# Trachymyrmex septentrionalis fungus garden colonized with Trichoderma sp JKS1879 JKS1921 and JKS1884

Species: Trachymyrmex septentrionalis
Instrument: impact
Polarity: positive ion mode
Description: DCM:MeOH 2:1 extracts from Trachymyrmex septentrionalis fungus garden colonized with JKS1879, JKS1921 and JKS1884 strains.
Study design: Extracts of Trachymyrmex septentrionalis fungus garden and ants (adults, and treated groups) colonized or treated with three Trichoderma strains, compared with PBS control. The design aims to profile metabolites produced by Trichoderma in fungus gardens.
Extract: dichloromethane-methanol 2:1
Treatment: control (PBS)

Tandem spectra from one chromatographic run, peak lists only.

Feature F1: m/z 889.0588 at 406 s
242.1512 12
282.1445 15
296.1965 28
300.1550 56
341.2212 10
381.2478 44
382.2507 15
413.2380 79
414.2436 16
426.2722 22
498.2917 86
499.2959 23
509.3020 17
512.3061 100
513.3098 25
537.3367 20
612.4080 55
613.4095 22
622.3917 45
623.4014 16
626.3608 14
626.4252 57
627.4226 21
653.3980 15
711.4756 10
725.4217 54
726.4198 28
739.4359 38
740.4414 16
750.4496 15
824.4869 16
838.5074 11
853.5510 29
854.5512 11
867.5706 29
868.5629 14

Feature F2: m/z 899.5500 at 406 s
232.1672 10
282.1450 12
296.1983 16
300.1534 43
301.1598 6
381.2484 10
413.2384 60
414.2420 16
426.2711 5
498.2936 27
499.2969 10
509.3112 5
512.3077 100
513.3105 30
514.3105 6
531.2850 7
612.4088 17
626.4217 9
627.4247 6
634.3938 31
635.3964 14
640.3621 8
648.4101 9
649.4124 6
725.4201 14
726.4196 6
739.4376 30
740.4388 15
741.4462 6
824.4950 6
838.5024 10
853.5530 7
875.5398 27
876.5365 13
889.5500 10
890.5547 8

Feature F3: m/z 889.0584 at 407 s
282.1454 7
296.1966 13
300.1556 28
327.2038 7
341.2169 5
381.2497 23
382.2532 4
413.2385 50
414.2432 9
426.2710 13
452.2900 4
498.2928 9
509.3074 10
512.3066 100
513.3102 29
514.3115 5
537.3374 12
612.4082 51
613.4096 16
622.3948 19
623.3947 8
626.4219 6
640.3655 7
653.4012 9
697.4602 5
725.4189 6
739.4369 38
740.4377 17
741.4434 5
750.4544 9
751.4568 4
838.5063 11
839.5156 5
853.5525 22
854.5560 11
855.5630 5

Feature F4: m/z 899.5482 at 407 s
215.1387 6
232.1633 5
282.1454 6
296.1957 11
300.1547 38
301.1596 7
381.2492 10
382.2525 4
403.2276 5
413.2387 57
414.2435 12
427.2529 3
498.2887 9
499.2941 3
512.3084 100
513.3112 36
514.3087 7
612.4103 15
622.3990 6
626.4185 6
634.3888 35
635.3905 15
640.3605 5
641.3666 3
648.4062 5
719.4603 5
725.4200 8
739.4377 37
740.4326 16
741.4412 4
838.4932 8
839.5171 5
853.5361 4
875.5369 24
876.5341 16
896.0306 5

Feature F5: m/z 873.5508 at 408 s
228.1345 4
232.1669 4
242.1460 4
284.1614 25
285.1647 4
296.1984 14
327.1983 9
381.2507 20
397.2433 69
398.2493 14
412.2535 16
413.2650 6
482.3021 13
496.3107 100
497.3156 24
498.3136 8
509.3048 15
511.3168 5
523.3221 13
594.3970 5
608.3795 13
609.3806 9
612.4039 41
613.4162 15
624.3735 6
625.3669 5
626.4147 7
639.3836 9
707.4537 4
709.4387 9
723.4379 22
724.4393 11
736.4331 7
822.5035 7
839.5372 16
840.5363 6

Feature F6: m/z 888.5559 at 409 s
270.3200 9
282.1467 11
296.1977 15
300.1577 31
327.2048 7
341.2179 7
381.2486 23
382.2482 5
413.2390 52
414.2388 11
426.2691 14
496.3114 5
498.2955 11
509.3072 10
512.3079 100
513.3093 25
514.3108 5
525.3389 5
537.3432 10
612.4078 33
613.4076 14
614.4075 5
622.0267 5
622.3938 18
623.3991 7
640.3685 6
653.3914 7
697.4600 6
725.4279 5
739.4357 35
740.4397 17
750.4470 7
838.5036 10
839.5040 5
853.5525 16
854.5504 10

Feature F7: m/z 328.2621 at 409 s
102.0976 3
107.0896 2
109.1033 2
115.0808 3
120.0741 3
135.0912 2
156.0691 2
157.0497 2
159.0669 4
165.1140 3
170.1620 2
171.0147 3
172.0824 5
184.2053 3
185.0764 2
186.2222 22
186.9679 2
187.2273 3
188.2200 2
207.1447 2
213.1022 2
267.1919 3
268.3062 2
270.3107 4
310.3138 7
310.3412 15
326.3748 36
328.2622 100

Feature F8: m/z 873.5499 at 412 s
232.1708 7
284.1620 48
296.1949 19
327.2026 8
328.1979 7
381.2493 36
397.2430 75
398.2551 15
399.2183 7
407.2353 7
412.2503 6
453.2909 8
482.2935 11
483.2997 6
496.2388 7
496.3118 100
497.3154 33
509.3103 12
511.3125 6
537.3337 12
608.3692 8
612.4075 43
613.4205 16
622.3978 26
624.3614 7
626.4166 7
627.4227 10
640.3763 9
697.4558 10
709.4284 28
710.4263 14
750.4644 9
808.4903 17
853.5619 24
854.5056 7
854.5859 6

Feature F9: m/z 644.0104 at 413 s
119.0916 6
132.0854 3
133.0854 4
147.0679 3
149.1451 4
167.1445 4
183.1187 5
195.1363 3
198.1508 4
218.9745 4
221.1102 4
242.1616 5
257.1510 3
289.2197 3
291.2408 5
299.1658 3
304.2286 3
332.9459 4
333.2393 100
334.2419 26
362.1974 5
376.3271 4
440.2436 4
569.2700 4
581.2466 4
623.3974 4
644.0184 7

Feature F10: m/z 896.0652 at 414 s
282.1450 7
296.1989 14
300.1536 29
301.1582 5
327.2033 4
341.2195 5
381.2472 25
382.2514 5
413.2382 48
414.2416 11
426.2715 10
440.2837 4
509.3044 9
512.3069 100
513.3077 25
514.3147 5
537.3357 10
538.3374 4
612.4050 5
622.3929 18
623.3972 5
626.4241 40
627.4273 16
628.4280 4
636.3959 3
640.3633 8
653.3917 9
707.4495 4
711.4667 4
739.4358 33
740.4384 16
750.4528 4
838.4994 11
839.5008 6
867.5705 21
868.5649 11

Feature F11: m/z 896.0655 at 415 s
242.1565 6
282.1457 8
296.1949 14
300.1557 34
301.1512 4
327.2034 9
341.2213 6
381.2485 37
413.2383 61
414.2410 7
426.2681 11
438.2727 4
440.2842 4
509.3087 11
512.3060 100
513.3099 32
537.3416 13
612.4020 7
622.3904 17
623.3926 10
626.4258 42
627.4243 14
640.3646 6
640.3854 7
653.4042 8
711.4747 6
712.4750 4
739.4366 35
740.4326 10
741.4464 8
750.4492 9
838.4979 8
839.5115 4
853.5380 4
867.5648 15
868.5685 7

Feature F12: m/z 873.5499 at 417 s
199.1126 7
211.1464 8
284.1619 31
296.1973 15
299.2029 5
327.1994 9
381.2494 25
382.2506 12
397.2429 53
398.2504 23
399.2543 5
413.2627 6
426.2637 15
482.2996 100
483.3044 38
484.3005 7
509.3106 13
510.3210 5
537.3416 17
594.3652 6
610.3618 10
612.4082 53
613.4113 23
614.3986 7
622.3932 30
623.4000 7
697.4741 7
709.4282 59
710.4330 27
711.4315 12
750.4540 11
808.4946 23
809.5157 7
837.6215 6
853.5608 26
854.5626 9

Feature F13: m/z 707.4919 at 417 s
155.9687 3
177.1127 2
184.0113 2
184.0440 3
184.0755 65
185.0762 5
208.2054 2
215.1427 3
225.1253 3
235.1412 3
244.2066 3
284.3267 4
307.1833 3
341.1758 2
341.2732 3
364.3141 2
379.1645 3
392.3194 3
451.3101 2
491.2944 2
519.2618 2
527.3333 2
627.3087 3
705.4238 2
707.4930 100

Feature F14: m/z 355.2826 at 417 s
97.1065 2
107.0895 3
108.0848 2
109.1063 4
110.1130 2
125.0038 4
142.1560 2
143.1685 3
159.0720 12
160.0788 4
172.0770 35
173.0827 15
184.0764 18
186.0954 6
187.0956 3
200.1034 5
201.1159 2
206.1898 14
207.1953 6
210.1838 3
214.1208 3
242.1534 2
284.2060 2
336.3605 10
338.3750 6
353.3644 2
355.2810 100

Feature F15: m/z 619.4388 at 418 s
245.9388 2
247.9334 2
248.9800 3
269.9383 3
287.9461 2
289.9427 7
290.9295 4
291.9389 2
292.9230 2
309.9508 2
311.9507 2
329.9583 3
331.9525 13
333.9497 4
351.9592 5
352.9438 2
353.9538 4
373.9613 3
393.9710 20
395.9698 3
411.9808 2
413.9769 14
414.9710 2
415.9725 14
416.9594 2
455.9867 17
457.9820 7
475.9943 20
477.9893 37
478.9900 2
540.0058 100
541.0085 8
558.0172 31
559.0200 2
602.0166 3
619.4387 85

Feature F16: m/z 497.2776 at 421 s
126.1180 2
165.1217 1
177.0550 2
184.0707 2
190.0503 2
202.0607 2
207.0642 1
235.0468 3
245.1541 2
252.0523 2
268.2749 2
269.2409 2
282.3033 2
298.3491 2
306.1275 2
331.0148 2
337.0753 2
338.3008 2
363.8245 1
364.1752 2
368.3621 2
371.2094 1
385.1511 2
439.8405 2
441.1396 2
441.2164 40
441.2692 2
442.1720 3
442.2166 13
494.5661 6
495.5888 2
497.2764 100

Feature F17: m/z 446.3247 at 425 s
95.0916 4
107.0896 3
109.1036 2
119.0554 10
119.0915 3
120.0592 3
122.0549 2
122.1139 2
123.0486 14
131.0878 2
135.1214 4
136.0788 100
137.0651 3
137.0811 9
147.0470 15
155.0851 2
157.0994 2
164.1555 2
165.0574 80
166.0559 6
175.1506 2
179.9519 2
182.0832 50
183.0873 10
296.3403 2
400.3245 3
443.3266 6
444.3403 3
444.3728 3

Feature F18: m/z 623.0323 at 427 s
125.9950 4
269.9362 5
289.9408 6
290.9267 4
291.9391 4
329.9584 5
331.9521 11
351.9593 9
353.9537 6
373.9670 4
393.9707 25
395.9633 5
413.9752 14
415.9711 15
455.9865 19
457.9862 7
475.9929 22
477.9883 44
478.9860 5
540.0054 100
541.0071 12
558.0151 35
623.0318 97

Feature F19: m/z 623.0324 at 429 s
125.9962 4
204.9755 4
269.9381 3
274.9340 4
287.9481 5
289.9422 8
290.9270 4
291.9395 4
309.9506 3
311.9490 4
329.9569 4
331.9531 11
333.9512 4
349.9662 3
351.9588 10
352.9431 3
353.9531 5
393.9686 21
395.9662 4
411.9802 4
413.9764 17
415.9719 13
455.9860 20
457.9836 6
475.9917 24
477.9881 38
478.9877 4
540.0057 100
541.0098 10
558.0168 35
559.0182 4
623.0323 85

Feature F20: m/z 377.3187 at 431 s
107.0912 3
121.1071 2
129.0750 3
135.1197 4
142.0827 8
143.0861 4
144.0976 3
147.1189 2
149.1353 10
155.0894 5
157.1040 100
158.1070 13
159.1185 53
160.1231 4
161.1346 3
163.1513 2
171.1198 12
173.1329 4
183.1191 4
185.1302 4
195.1175 3
197.1363 5
198.1415 2
202.1078 3
223.1472 3
237.1676 6
251.1773 5
252.1881 4
253.1949 3
311.2935 4
377.3191 49

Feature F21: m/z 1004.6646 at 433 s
127.0588 1
137.0942 1
147.9866 1
167.1094 1
184.0712 1
204.0791 1
226.2112 1
255.1723 1
270.2193 1
311.1705 1
327.0850 1
329.1991 1
343.0679 1
383.0975 1
390.1381 1
404.1853 1
467.2855 1
468.3232 1
498.2993 1
502.3299 1
504.3082 1
515.2910 1
525.3521 1
546.3443 1
547.2560 1
548.2684 1
560.3741 1
563.3043 1
747.4813 1
758.5112 8
759.5139 3
760.5180 1
760.5544 1
944.6263 1
1002.6526 1
1004.6652 100

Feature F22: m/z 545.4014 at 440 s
121.0669 2
173.0992 2
177.0951 2
187.1177 2
192.1836 2
193.0176 1
196.1401 1
206.1931 1
236.1268 2
238.0549 1
239.1267 2
287.9605 2
296.1588 1
311.2975 2
319.2343 2
342.3271 2
382.9596 2
474.3517 1
488.0532 2
494.0048 2
545.4011 100

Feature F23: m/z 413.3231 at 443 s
95.0897 1
107.0929 3
119.0905 5
132.1057 2
143.0940 1
145.1026 2
154.0903 2
157.1139 2
159.1193 1
163.1082 2
171.1182 2
173.1029 2
181.0977 1
189.1664 3
195.1213 2
199.1140 2
199.1506 3
209.1333 2
210.1411 2
211.1495 3
213.1269 1
217.1077 4
221.1303 2
223.1463 2
226.1461 2
227.1806 2
243.1742 2
251.1773 4
283.2032 2
337.2092 2
349.2840 3
352.3578 2
375.2967 2
377.3239 2
393.3224 2
413.3223 100

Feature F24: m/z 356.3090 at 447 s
95.0931 5
96.0947 4
97.1114 6
99.0697 3
108.0871 21
109.1059 15
111.1204 3
117.0761 3
118.0894 21
119.0935 4
121.1068 3
123.1248 5
124.1166 3
125.0031 10
135.1197 8
137.1322 3
149.1083 3
149.1403 4
159.0777 4
172.0758 12
173.0822 10
184.0754 100
185.0868 6
206.1921 67
207.1970 21
213.1288 4
217.1968 4
234.2240 6
247.2427 6
258.1700 5
295.1133 4
311.2936 17
312.2970 9
338.3768 9
340.3568 6
354.4052 20

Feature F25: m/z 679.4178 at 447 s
106.1167 1
108.0615 1
115.0905 1
135.1183 1
149.1386 1
161.0802 1
161.1012 1
177.0863 1
179.0775 1
184.0754 11
189.0899 1
208.2084 1
213.0882 1
219.1790 1
263.0864 1
266.1329 1
267.1190 2
268.1225 1
323.1927 2
324.1659 1
324.1930 1
339.2226 1
379.2499 1
401.2222 2
416.1730 1
417.1733 1
466.3140 1
505.2216 1
515.3586 1
528.3003 1
619.3419 1
621.3592 1
639.3746 1
660.7014 1
677.4023 3
679.4178 100

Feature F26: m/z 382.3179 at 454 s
95.0935 13
97.0679 7
99.0849 7
107.0919 6
109.1057 22
112.1222 5
118.0894 100
120.0472 4
121.1036 27
122.1113 6
129.0735 5
135.1150 10
143.0864 6
149.1031 6
149.1351 10
157.1118 8
159.0682 16
160.0727 9
172.0775 27
173.0875 14
174.0817 5
186.0938 13
205.0693 5
209.0390 4
211.1046 5
214.1139 4
217.1946 6
236.1719 5
238.2214 5
247.2481 11
265.2807 5
289.3204 4
353.2919 4
364.3899 10

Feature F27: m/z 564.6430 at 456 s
109.1076 1
123.0370 1
147.1178 1
150.0650 1
178.1016 1
185.0304 1
218.0594 1
226.1328 1
239.1677 1
247.1698 1
252.1660 1
282.2751 1
282.3123 1
282.6865 1
284.3282 2
286.3372 1
310.2883 1
312.3667 1
319.1959 1
319.2216 1
322.3012 1
334.2213 1
339.2209 1
340.3959 1
347.3293 1
368.3545 1
370.3053 1
403.0260 1
426.3445 1
448.2672 1
449.2921 1
465.3230 1
509.3315 1
562.5768 1
562.6279 4
564.6420 100

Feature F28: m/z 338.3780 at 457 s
97.1081 5
133.0666 2
149.1383 3
150.1432 3
162.1091 3
163.0392 3
178.1376 3
184.0762 3
191.0838 2
206.1925 2
210.1233 2
270.3189 2
282.1153 3
336.3594 3
338.3763 100

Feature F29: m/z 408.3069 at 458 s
108.0482 14
120.0810 3
122.0615 8
136.0758 11
150.0916 12
151.0965 2
164.1073 22
173.0969 2
178.1211 24
192.1371 18
193.1437 3
194.1505 4
206.1147 2
206.1532 25
207.1495 3
215.1445 3
220.1803 3
221.1762 6
225.1667 2
248.1601 8
250.1784 100
251.1795 12
266.1718 29
267.1850 7
349.1765 2
406.2917 3

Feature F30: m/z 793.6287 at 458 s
122.0597 3
136.0772 3
137.0836 4
164.1063 7
178.1220 9
184.0753 9
192.1375 8
193.1420 2
206.1541 12
207.1564 4
220.1680 7
221.1768 74
222.1804 7
236.1635 8
248.1648 5
249.1703 2
250.1789 100
251.1825 12
266.1734 30
267.1775 5
362.3003 10
363.3001 2
406.2942 9
407.2929 4
408.3073 5

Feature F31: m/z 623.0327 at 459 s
289.9437 7
291.9405 4
331.9542 10
333.9510 5
351.9605 7
393.9709 20
395.9683 5
413.9758 11
415.9729 13
455.9866 20
457.9846 7
475.9929 23
477.9889 33
478.9866 4
540.0065 100
541.0087 11
558.0182 34
559.0191 4
620.7073 4
623.0336 96

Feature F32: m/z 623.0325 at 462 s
269.9355 4
287.9467 5
289.9412 6
331.9535 11
351.9588 9
353.9533 4
373.9641 4
393.9685 23
395.9640 6
413.9752 14
415.9728 11
455.9863 20
457.9835 6
475.9923 24
477.9883 39
478.9895 5
540.0044 100
541.0099 12
558.0170 28
559.0203 4
620.7022 4
623.0317 99

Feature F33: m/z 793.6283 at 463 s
108.0471 2
122.0617 2
136.0774 4
137.0840 2
150.0918 7
151.0993 2
164.1080 11
178.1220 11
179.1263 3
184.0737 7
192.1376 9
206.1518 14
207.1564 3
220.1681 9
221.1756 84
222.1794 16
236.1616 9
248.1624 6
249.1673 3
250.1778 100
251.1814 14
266.1732 25
267.1756 4
294.1640 3
362.3013 6

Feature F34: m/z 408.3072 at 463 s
95.0404 6
97.0722 4
107.0906 5
108.0485 9
122.0627 7
136.0766 17
137.0808 6
143.0871 5
145.1046 6
147.0740 4
149.1311 6
150.0925 17
151.0978 9
164.1068 12
173.1006 20
175.1137 4
176.1573 4
178.1215 47
179.1347 5
181.1029 4
183.1226 6
191.1079 29
192.1401 27
197.1344 9
206.1547 42
207.1518 4
213.1291 4
221.1787 10
247.1502 6
248.1618 5
250.1793 100
251.1805 13
266.1763 9
283.0673 4
293.1814 4
351.2623 4

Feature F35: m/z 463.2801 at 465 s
140.1428 2
145.1046 1
149.0606 2
151.0919 2
152.0916 2
181.0573 1
191.1061 2
192.1119 2
241.1870 1
250.1705 2
338.3820 1
355.2234 54
356.2205 7
357.2235 2
373.2234 3
396.2491 2
403.3093 1
428.2960 1
461.3153 6
463.2789 100

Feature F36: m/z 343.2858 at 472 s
107.0520 2
123.1189 2
137.1371 3
163.0159 2
177.1456 2
184.0750 100
185.0764 9
206.1915 12
208.2080 69
209.2104 7
253.1012 4
299.2657 3
312.3241 6
340.4140 3
341.2669 8
341.3017 6
341.3977 8

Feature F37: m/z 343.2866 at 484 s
137.1340 2
184.0749 100
185.0789 14
193.0333 3
206.1902 17
208.2082 43
209.2170 6
236.2377 2
282.1850 3
283.2645 3
290.2775 3
295.2981 3
302.0747 3
313.3376 5
314.3600 3
324.3336 4
338.2841 2
340.3223 2
340.3907 6
341.2662 21
341.3218 5
341.3952 10

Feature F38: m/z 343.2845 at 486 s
111.0815 7
149.1276 6
166.0628 6
180.1587 5
184.0755 86
187.1353 5
191.1127 7
206.1912 20
208.2082 42
209.2121 6
211.0955 5
211.1491 5
223.2406 5
253.2555 5
257.1445 6
272.2622 19
280.2982 6
284.2927 100
285.2987 14
312.3179 6
340.3870 10
341.2618 28
341.4023 17

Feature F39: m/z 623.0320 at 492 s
287.9484 5
289.9431 7
291.9390 4
311.9485 4
329.9563 5
331.9528 10
333.9503 4
351.9604 9
353.9596 4
393.9703 22
413.9772 15
415.9709 13
455.9884 17
457.9821 6
463.3382 4
475.9927 20
477.9879 41
478.9847 4
540.0052 96
541.0092 11
558.0155 32
559.0183 5
620.7091 13
623.0320 100

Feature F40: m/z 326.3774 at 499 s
146.0314 2
146.1011 2
158.1528 2
159.0760 3
163.1128 3
183.1189 3
211.1478 3
258.1041 3
265.2517 2
283.0623 2
284.2939 13
284.3409 4
285.3014 4
285.3378 2
309.3050 4
324.3320 3
326.3764 100
